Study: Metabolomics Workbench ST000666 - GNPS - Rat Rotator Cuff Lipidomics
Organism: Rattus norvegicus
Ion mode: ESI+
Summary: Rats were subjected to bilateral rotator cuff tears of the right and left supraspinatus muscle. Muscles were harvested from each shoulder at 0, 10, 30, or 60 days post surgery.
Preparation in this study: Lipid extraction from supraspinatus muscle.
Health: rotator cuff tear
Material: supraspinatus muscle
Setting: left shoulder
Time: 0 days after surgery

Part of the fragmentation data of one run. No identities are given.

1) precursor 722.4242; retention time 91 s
184.0727:338 478.3266:10 604.3640:10 606.3770:10 646.3778:12 660.3831:34 664.4030:11 686.4183:15 700.4304:81 704.4148:66 706.4269:72 718.3668:14 718.4299:812 722.4251:999

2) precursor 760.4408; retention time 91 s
184.0734:250 534.2889:19 688.3528:20 690.4134:23 702.4000:18 702.4288:28 704.4312:22 712.4150:30 718.4286:90 722.4252:242 730.4321:85 742.4281:67 748.4408:741 760.4407:999

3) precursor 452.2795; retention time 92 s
59.0616:17 62.0632:34 184.0717:118 185.0744:19 195.0340:31 237.2218:23 239.1519:44 279.1571:16 280.2653:48 311.2582:326 369.2136:19 434.2773:21 450.3577:999 452.2757:272

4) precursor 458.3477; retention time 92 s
165.0891:97 177.1140:77 184.0726:294 209.1144:53 280.2702:106 311.2575:437 315.1812:366 391.2294:60 434.2669:102 441.3204:545 450.3560:999 452.2799:251 452.3627:71 458.3516:559

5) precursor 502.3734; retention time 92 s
165.0901:15 184.0730:519 291.2332:15 313.2772:18 359.2048:35 361.2726:29 419.2591:13 478.3296:93 485.3465:77 496.3406:999 502.3738:154

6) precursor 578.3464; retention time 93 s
184.0719:470 313.2740:93 359.2097:57 364.2629:76 437.2876:70 459.2461:347 478.3293:72 485.3476:134 496.3393:513 502.2900:45 502.3716:149 518.3222:888 560.3369:82 578.3456:999

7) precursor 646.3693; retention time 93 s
184.0725:495 463.3019:10 478.3369:10 496.3402:40 518.3199:11 520.3439:11 578.3392:21 587.2996:21 618.3781:33 636.3305:12 636.3877:999

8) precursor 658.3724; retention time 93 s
184.0719:341 463.2990:20 475.3013:45 496.3371:14 520.3420:15 578.3490:19 587.2929:36 599.2939:91 618.3775:21 636.3857:511 640.3616:36 646.3124:11 646.3883:999 658.3776:691

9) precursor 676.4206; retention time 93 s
184.0723:299 475.3023:20 475.3243:9 496.3435:12 535.3641:20 599.2973:53 616.1754:77 618.3763:48 636.3861:108 640.3517:20 646.3745:230 658.3738:387 658.5169:11 676.4153:999

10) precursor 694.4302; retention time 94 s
184.0724:393 185.0758:8 341.3074:10 496.3372:13 535.3595:17 553.3763:10 616.1757:48 617.3025:11 618.3749:48 636.3864:300 646.3892:64 658.4061:284 676.4172:582 694.4256:999

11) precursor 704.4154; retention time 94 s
184.0724:253 341.3049:5 496.3438:9 618.3758:13 636.3843:103 646.3704:16 646.4031:31 658.4097:64 676.4177:85 686.4015:32 694.4275:281 702.1859:9 704.4136:999

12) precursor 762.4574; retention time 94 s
184.0727:332 478.3265:31 636.3876:25 646.3977:50 658.4075:24 676.4159:25 686.4036:25 694.4282:86 704.3550:14 704.4143:999 726.4341:258 744.4465:114 760.0332:13 762.4538:999

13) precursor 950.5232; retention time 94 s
184.0723:222 478.3295:24 646.3964:30 660.4240:15 694.4323:30 702.4010:15 704.4106:459 726.4365:228 744.4530:103 762.3974:62 762.4526:730 914.4927:17 932.5168:66 950.5247:999

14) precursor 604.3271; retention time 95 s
184.0726:608 313.2738:501 365.2704:49 415.2837:999 421.2900:65 424.3422:575 454.2911:159 463.3035:857 497.3574:42 498.3412:195 545.2873:62 556.3026:491 586.3394:86 587.3213:37

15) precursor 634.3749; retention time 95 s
184.0725:335 185.0753:11 313.2756:38 364.2654:11 415.2856:99 421.2938:21 424.3443:49 463.3043:171 493.3517:32 498.3446:23 556.3072:58 604.3542:565 616.3632:25 634.3745:999

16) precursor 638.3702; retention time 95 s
184.0728:999 185.0762:27 341.3054:35 463.3025:19 497.3467:156 580.3607:405 602.3857:41 604.3566:69 620.3840:40 634.3723:295 635.3895:435 636.3845:23

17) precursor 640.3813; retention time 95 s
184.0728:457 185.0771:22 341.3083:25 342.1335:29 497.3490:63 499.3450:20 580.3590:192 582.3777:100 594.3749:15 602.3809:15 622.3713:165 634.3705:16 635.3837:52 638.4028:999

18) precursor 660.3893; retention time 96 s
184.0728:277 477.3210:12 497.3467:7 499.3393:7 580.3594:26 582.3758:34 601.3151:23 622.3728:49 634.3746:7 638.4005:165 640.3894:160 642.3655:8 658.3068:9 660.3884:999

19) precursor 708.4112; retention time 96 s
184.0730:431 477.3174:25 496.3390:16 601.3109:23 632.3942:76 638.4048:59 640.4030:51 648.3743:16 650.4034:614 660.3893:799 672.4230:37 690.4188:34 706.1817:13 708.4161:999

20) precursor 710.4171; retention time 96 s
184.0728:475 496.3416:38 620.3878:33 632.3909:118 634.3983:29 650.4030:754 651.4062:30 652.4106:133 660.3881:338 672.4282:40 690.4224:42 692.4046:54 708.4100:999 710.4194:883

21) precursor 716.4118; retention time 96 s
184.0726:341 522.3574:32 620.3890:30 632.3960:65 650.4029:258 652.4069:125 656.3575:23 657.3265:22 660.3871:141 672.4137:27 692.4105:34 708.4180:404 710.4183:798 716.4169:999

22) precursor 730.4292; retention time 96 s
184.0729:260 478.3280:37 522.3576:18 533.3410:15 650.4030:48 652.4006:31 657.3361:20 660.3885:30 672.3808:13 708.4098:73 710.4176:135 712.4145:40 716.4209:431 730.4308:999

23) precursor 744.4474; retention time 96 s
184.0728:224 478.3290:91 650.4086:6 671.3433:5 685.3399:5 686.4150:7 708.4161:17 710.4232:21 712.4263:13 716.4145:70 726.4423:51 730.4317:335 742.0789:5 744.4454:999

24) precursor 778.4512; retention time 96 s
184.0728:255 478.3299:87 660.3903:14 662.4041:15 708.4141:14 716.4153:30 718.3981:18 720.4374:76 726.3803:11 726.4390:57 730.4333:147 744.4448:999 760.4466:27 778.4496:650

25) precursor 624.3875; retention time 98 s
184.0732:441 185.0774:7 477.3226:25 483.3347:16 496.3428:9 559.2377:8 594.3086:11 594.3749:197 600.3226:6 616.4252:7 618.1755:13 618.3765:579 622.4158:11 624.3870:999

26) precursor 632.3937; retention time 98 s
184.0732:459 483.3320:11 491.3391:5 496.3471:8 573.3329:7 594.3785:32 614.3538:11 618.3751:129 622.4209:5 624.3283:12 624.3871:360 630.3981:9 632.3926:999

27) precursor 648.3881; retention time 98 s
184.0733:324 463.3426:13 618.3790:20 624.3854:60 632.3934:303 646.3462:9 648.3883:999

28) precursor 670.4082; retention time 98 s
184.0731:428 463.3387:15 507.3711:11 594.3759:50 611.2946:29 624.3922:19 632.3935:131 648.3871:959 652.3694:19 668.2961:13 670.4073:999

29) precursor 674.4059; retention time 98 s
184.0732:348 478.3281:22 487.3051:13 594.3785:28 611.3013:21 615.3289:11 616.1773:33 624.3853:12 632.3936:34 648.3841:270 656.3961:8 670.4081:483 670.5035:8 674.4039:999

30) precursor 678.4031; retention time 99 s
184.0731:801 185.0775:33 478.3289:31 534.2927:26 537.3770:37 615.3137:23 616.1798:42 618.1848:25 620.3859:32 648.3898:108 660.3960:46 670.4017:303 674.4050:999 676.2939:28

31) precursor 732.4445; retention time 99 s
184.0736:199 478.3275:10 496.3438:5 537.3779:7 660.3943:9 670.4081:12 674.4019:86 678.3540:14 678.4276:241 696.4249:7 714.4286:25 730.1320:5 732.4449:999

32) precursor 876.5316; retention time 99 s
184.0733:242 478.3323:19 644.4279:11 674.4043:43 678.4280:101 714.4308:23 714.4619:13 730.1218:10 732.3792:15 732.4464:999 840.5145:10 858.5107:86 876.5193:599

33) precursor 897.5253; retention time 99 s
184.0730:166 478.3316:17 674.3954:19 678.4265:56 688.4266:18 714.4344:34 732.4424:641 839.4543:18 840.4810:22 858.5099:155 876.5122:999 879.4986:27 879.5312:21 897.5131:431

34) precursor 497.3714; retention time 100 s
86.0979:38 104.1078:223 105.1108:71 124.9999:25 166.0626:21 184.0740:999 185.0769:314 258.1104:27 313.2751:18 314.2782:61 420.2596:25 444.3704:185 479.3339:522 495.7782:65

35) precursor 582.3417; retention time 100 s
142.0260:55 175.0600:35 184.0734:777 185.0758:75 186.0776:44 313.2762:22 341.3059:141 441.3220:999 478.3304:17 479.3308:20 496.3390:90 497.3435:133 524.3350:296 580.5301:25

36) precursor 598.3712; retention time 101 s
184.0735:421 185.0763:10 186.0767:7 222.0889:15 296.1275:10 341.3069:21 413.3280:19 441.3214:165 457.3426:23 478.3301:9 496.3376:14 524.3445:11 582.3649:411 598.3718:999

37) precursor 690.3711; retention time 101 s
184.0734:422 185.0764:19 413.3278:13 478.3288:62 496.3407:999 505.3907:15 549.3768:20 582.3608:55 598.3716:561 613.3645:15 631.3427:29 632.3923:28 654.3757:19 672.4168:101

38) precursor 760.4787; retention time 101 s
184.0730:466 185.0760:23 341.3072:22 478.3285:60 496.3401:673 598.3724:59 631.3422:23 632.3882:24 672.4248:80 690.4188:999 700.4329:23 702.4262:97 724.4144:22 742.4243:134

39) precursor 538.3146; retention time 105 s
85.0308:23 247.2430:19 265.2558:20 308.2963:29 338.2233:32 339.2901:914 367.2728:19 397.2965:520 426.3582:999 462.3087:39 480.3094:289 480.3438:49 520.3078:28 538.3155:437

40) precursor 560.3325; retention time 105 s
166.0888:46 197.0798:247 302.0787:51 339.2912:418 364.2625:197 397.2958:999 419.3157:43 426.3601:654 480.3119:228 517.2570:70 538.3115:612 538.3560:142 542.3235:97 560.3329:917

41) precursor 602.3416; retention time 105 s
184.0733:194 185.0748:71 186.0772:43 341.3092:30 364.2611:25 419.2788:49 437.2952:27 455.3375:332 543.2729:66 560.3259:34 578.3434:50 595.3851:43 596.3812:999 602.3447:381

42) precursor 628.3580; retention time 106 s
184.0733:273 445.2936:24 465.3254:11 487.3396:30 569.2838:29 596.3822:24 602.3453:27 606.3787:999 610.3594:12 628.3600:272

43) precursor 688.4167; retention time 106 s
184.0732:300 478.3283:5 496.3426:7 606.3768:24 609.3924:6 623.4020:7 628.3667:12 632.3936:160 649.4193:20 650.4042:34 667.4291:200 670.4045:13 686.2537:7 688.4189:999

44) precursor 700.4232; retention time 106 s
184.0731:326 517.3512:22 606.3741:15 632.3939:59 641.3455:19 667.4290:81 670.3751:11 670.4033:10 686.2532:11 688.4195:999 700.4230:610

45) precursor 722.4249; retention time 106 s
184.0730:274 517.3476:11 604.3636:17 632.3969:22 640.3458:10 641.3430:27 662.3963:10 664.4135:56 667.4281:30 688.4211:348 700.4205:455 704.4107:34 720.1417:12 722.4258:999

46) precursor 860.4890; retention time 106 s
184.0731:273 642.3850:14 662.3802:21 663.3219:15 664.4172:59 667.4228:18 688.4206:173 700.4228:196 704.4011:15 704.4326:16 722.4271:999 824.4813:36 842.4861:76 842.5284:100

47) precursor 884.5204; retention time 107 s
184.0728:132 688.4258:25 690.4310:17 700.4249:31 719.4662:8 722.4257:159 824.4687:12 826.4899:8 842.5231:74 848.5087:27 860.5187:504 866.5120:132 881.7267:15 884.5275:999

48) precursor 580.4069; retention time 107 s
184.0733:999 389.3058:200 439.3058:93 504.3453:15 522.3557:309 530.3257:103 578.5305:26

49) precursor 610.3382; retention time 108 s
184.0732:512 185.0760:13 389.3069:11 425.3266:156 439.3114:39 504.3454:13 522.3578:103 530.3237:10 580.3624:999

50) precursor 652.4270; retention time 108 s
184.0729:257 433.2916:15 459.3094:23 467.3387:15 557.2886:18 583.3011:25 594.3776:999 610.3788:11 616.1791:13 616.3608:60 634.3785:24 642.3748:112

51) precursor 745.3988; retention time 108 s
184.0730:425 185.0757:37 467.3390:19 478.3291:16 594.3771:999 634.3839:28 648.4221:11 652.4095:290 685.4246:22 686.3981:12 687.4268:23 727.4425:89

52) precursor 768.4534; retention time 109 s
184.0731:127 585.3738:28 594.3792:117 650.4041:31 652.3803:21 652.4305:24 692.4181:15 709.3760:42 710.4314:48 727.4447:32 744.4455:29 745.4490:999 750.3944:13 750.4380:35

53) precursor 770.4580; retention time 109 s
184.0729:161 504.3464:28 585.3709:14 594.3748:9 650.4052:17 709.3717:17 710.3990:10 710.4441:17 745.4508:119 752.4174:19 752.4566:34 768.0292:10 768.4396:261 770.4609:999

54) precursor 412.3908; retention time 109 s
59.0625:999 60.0674:20 60.0808:10 184.0718:153 217.0138:57 412.3877:130

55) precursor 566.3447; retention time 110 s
184.0727:430 294.3170:62 311.2567:25 313.2699:29 339.2935:35 364.2586:42 372.0581:36 392.2928:191 423.3109:274 425.3229:40 504.3450:138 522.3551:855 564.3617:999 566.3467:600

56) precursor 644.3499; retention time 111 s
184.0730:700 313.2747:10 439.3027:13 461.2852:67 461.3231:70 496.3405:15 585.2836:160 620.4066:12 621.3849:12 622.3800:999 626.3555:15

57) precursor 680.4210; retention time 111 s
184.0730:253 461.2903:58 461.3203:40 585.2884:105 620.4015:12 622.3813:999 644.3748:433 662.4197:11 680.4230:376

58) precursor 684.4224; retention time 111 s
184.0727:319 461.2936:23 496.3336:15 585.2918:47 608.3823:12 622.3833:999 625.3168:15 626.3563:20 626.4045:15 644.3669:144 644.4076:33 680.4221:339 682.2594:14 684.4190:630

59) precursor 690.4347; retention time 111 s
184.0729:300 496.3419:14 507.3460:6 622.3832:180 625.3152:12 631.3397:11 632.3927:207 644.3477:8 644.3832:22 646.4082:8 672.4233:62 680.4245:60 684.4167:222 690.4326:999

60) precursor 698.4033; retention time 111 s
184.0730:339 496.3432:16 515.3348:17 580.3630:53 622.3712:156 632.3937:184 639.3278:33 640.4120:16 672.4221:62 680.3920:26 684.3810:21 684.4214:58 690.4318:999 696.2092:14

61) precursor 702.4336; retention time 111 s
184.0728:273 515.3331:16 580.3621:29 622.3758:63 632.3926:51 639.3323:41 640.4115:13 672.4217:18 684.3852:20 684.4233:38 690.4316:289 698.4138:356 700.2109:11 702.4341:999

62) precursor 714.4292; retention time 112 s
184.0731:325 580.3586:13 622.3716:23 632.3939:28 638.3926:22 684.3890:15 684.4240:20 690.3992:23 690.4338:87 696.3979:28 698.4244:130 702.4332:821 702.5382:21 714.4350:999

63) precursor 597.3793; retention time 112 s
151.0978:112 184.0735:190 185.0754:72 186.0775:68 332.2639:27 333.3004:999 350.3237:197 350.3583:19 456.3419:103 516.3641:18 537.2374:31 562.3168:28 579.3607:64 597.3867:706

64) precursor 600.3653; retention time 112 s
184.0730:236 185.0777:92 186.0791:54 237.1127:112 319.1937:64 333.3024:678 334.0699:80 350.3288:124 364.2635:99 456.3385:194 459.3049:63 582.3179:49 597.3841:999 600.3655:885

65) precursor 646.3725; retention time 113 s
184.0735:999 463.3498:44 505.3520:22 587.3454:144 632.3918:695 644.3658:34

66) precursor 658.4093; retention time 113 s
146.9824:12 184.0731:487 441.2350:15 453.3200:19 463.3516:32 475.3023:365 517.3436:12 587.3432:76 599.2937:467 600.3654:13 632.3912:29 640.3589:21 644.3691:12 646.4083:999

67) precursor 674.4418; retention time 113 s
184.0728:312 441.2409:18 453.3217:18 475.3026:351 480.3468:23 517.3585:15 599.2946:306 615.2705:40 615.3727:33 616.1726:37 616.3583:20 646.4089:165 656.3715:33 658.3768:999

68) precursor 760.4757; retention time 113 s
184.0729:363 475.3039:108 599.2966:122 615.3800:66 616.1779:56 646.4103:65 656.3699:50 658.3691:405 674.3436:152 674.4256:999 700.4317:92 702.4373:108 742.4194:37 742.4755:34

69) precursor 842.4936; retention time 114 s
184.0728:195 475.3040:26 599.2998:45 648.3980:35 658.3711:131 674.4208:363 700.4379:45 702.4330:86 742.4188:29 760.4580:657 806.4628:27 824.4490:34 824.4830:92 842.5016:999

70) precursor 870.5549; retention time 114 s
184.0730:250 658.3833:75 674.3877:38 674.4324:88 700.4407:21 701.4647:22 702.4404:30 760.4521:244 784.4821:22 806.4691:20 824.4876:128 834.4852:26 842.4980:999 852.5320:255

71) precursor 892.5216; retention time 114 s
184.0730:108 658.3930:13 674.4089:9 674.4370:13 709.4593:15 760.4626:35 833.4581:31 834.5042:34 842.4944:155 852.5336:80 856.5085:26 870.5452:585 874.5115:100 892.5206:999

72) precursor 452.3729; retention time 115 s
85.0297:41 177.1139:54 184.0725:134 195.1221:216 239.1524:52 264.2740:44 269.0028:39 282.2789:328 300.2853:37 311.0131:39 334.1718:46 377.3264:881 394.3551:202 452.3757:999

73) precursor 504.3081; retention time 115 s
110.0606:33 181.0253:16 184.0737:40 190.0254:19 240.0993:33 264.0639:104 339.2910:92 377.3267:16 452.3718:46 462.3065:23 480.3450:999 504.3100:227

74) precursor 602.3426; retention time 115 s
184.0731:115 239.0919:21 239.1293:22 264.0623:49 327.2918:58 339.2881:43 419.2779:96 461.3241:40 473.2656:434 480.3478:417 504.3075:144 532.3380:824 543.2731:133 602.3435:999

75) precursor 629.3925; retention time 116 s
184.0730:385 185.0773:34 186.0781:16 473.2603:13 483.3689:70 498.3450:18 532.3409:25 543.2723:13 570.2851:21 602.3404:51 602.3762:20 623.3999:17 624.3983:999 629.3915:520

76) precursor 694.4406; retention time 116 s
184.0734:201 485.3252:51 608.3563:37 609.3173:79 633.3969:21 634.3740:21 636.3886:999 659.4117:21 668.3914:253 676.4096:19 694.4380:295

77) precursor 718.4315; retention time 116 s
184.0735:359 609.3198:20 634.3698:23 636.3893:828 646.4059:27 658.3666:15 659.3491:16 659.4094:27 660.4233:184 668.3946:69 677.4254:13 694.4365:258 700.4180:59 718.4348:999

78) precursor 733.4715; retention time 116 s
184.0732:341 636.3876:352 659.3644:23 660.4233:158 668.3956:28 675.4128:20 676.4173:20 694.4348:99 698.4382:129 700.4214:53 715.4425:58 716.4547:38 718.4348:999 733.4636:633

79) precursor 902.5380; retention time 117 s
184.0730:126 636.3881:51 660.4209:27 694.4394:14 698.4376:39 700.4204:10 715.4393:8 716.4507:15 718.4332:165 733.4539:255 844.5153:20 866.5081:28 884.5225:117 902.5383:999

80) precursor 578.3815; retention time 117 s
184.0736:333 195.0364:24 210.0530:20 308.0896:96 355.2856:16 395.3134:33 414.3575:177 425.3301:24 437.3252:55 489.2367:16 518.2874:20 530.3557:25 548.3353:999 578.3801:636

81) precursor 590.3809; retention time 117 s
184.0722:511 308.0911:51 337.2710:19 364.2607:46 390.2791:32 414.3582:113 425.3268:44 437.3256:110 449.3282:201 489.2362:20 548.3395:559 572.3336:42 578.3775:999 578.5216:19

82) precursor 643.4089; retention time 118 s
184.0734:168 437.3222:32 449.3265:60 459.3077:186 460.3130:26 501.3596:41 548.3405:85 578.3794:125 583.3021:197 584.3066:46 584.3360:82 590.3794:218 625.3564:25 643.4031:999

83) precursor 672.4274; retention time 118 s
184.0733:395 477.3646:17 531.3659:21 583.3105:12 601.3031:11 601.3671:28 613.3640:19 642.3753:36 643.3982:65 654.3779:22 660.3611:26 660.4241:999 672.4231:712

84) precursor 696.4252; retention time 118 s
184.0733:339 503.3362:30 580.3619:45 620.3909:32 627.3311:64 638.3962:326 643.4157:30 654.3804:42 660.4225:400 668.3911:43 672.4236:527 686.3419:27 686.4208:778 696.4161:999

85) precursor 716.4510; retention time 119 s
184.0732:263 575.3942:11 580.3589:6 637.3788:6 638.3998:63 658.4054:48 660.4210:37 668.3939:9 672.4192:49 686.4179:70 696.4189:171 698.4198:21 714.1854:8 716.4484:999

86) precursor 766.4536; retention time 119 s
184.0732:241 575.4011:18 638.4044:25 658.4112:66 660.4194:17 672.4207:15 686.4358:22 696.3912:22 696.4210:48 706.4036:19 716.4485:999 748.4324:30 748.4620:17 766.4461:422

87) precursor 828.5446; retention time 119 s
184.0734:382 634.4105:36 648.3885:37 658.4074:38 676.4177:49 696.4250:63 716.4498:999 748.4100:32 748.4449:71 766.4464:843 770.4627:59 784.5472:81 792.4936:49 810.5052:211

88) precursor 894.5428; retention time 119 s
184.0732:129 634.3953:12 716.4470:98 748.4310:10 766.4510:73 784.5473:22 792.4632:9 810.5090:66 828.5253:471 835.4670:9 840.5046:14 858.5171:33 876.5233:125 894.5358:999

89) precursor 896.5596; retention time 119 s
184.0735:171 594.3769:27 702.4340:19 716.4252:15 716.4570:22 766.4538:30 828.5203:218 858.5173:36 860.5130:21 876.5283:138 878.5445:101 891.7466:15 894.5389:999 896.5483:908

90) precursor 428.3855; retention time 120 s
59.0628:351 184.0721:280 185.0755:31 217.0206:62 313.2807:53 336.3282:29 369.2083:128 395.2582:34 412.1364:31 412.2556:92 412.2984:75 412.3337:48 412.3904:999 412.7630:60

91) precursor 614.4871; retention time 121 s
166.0633:26 184.0732:999 258.1100:23 327.2913:135 341.3035:35 348.0828:51 433.2725:61 451.2193:22 473.2649:28 492.3446:333 510.3544:926 532.3378:68 597.4580:121 614.4818:805
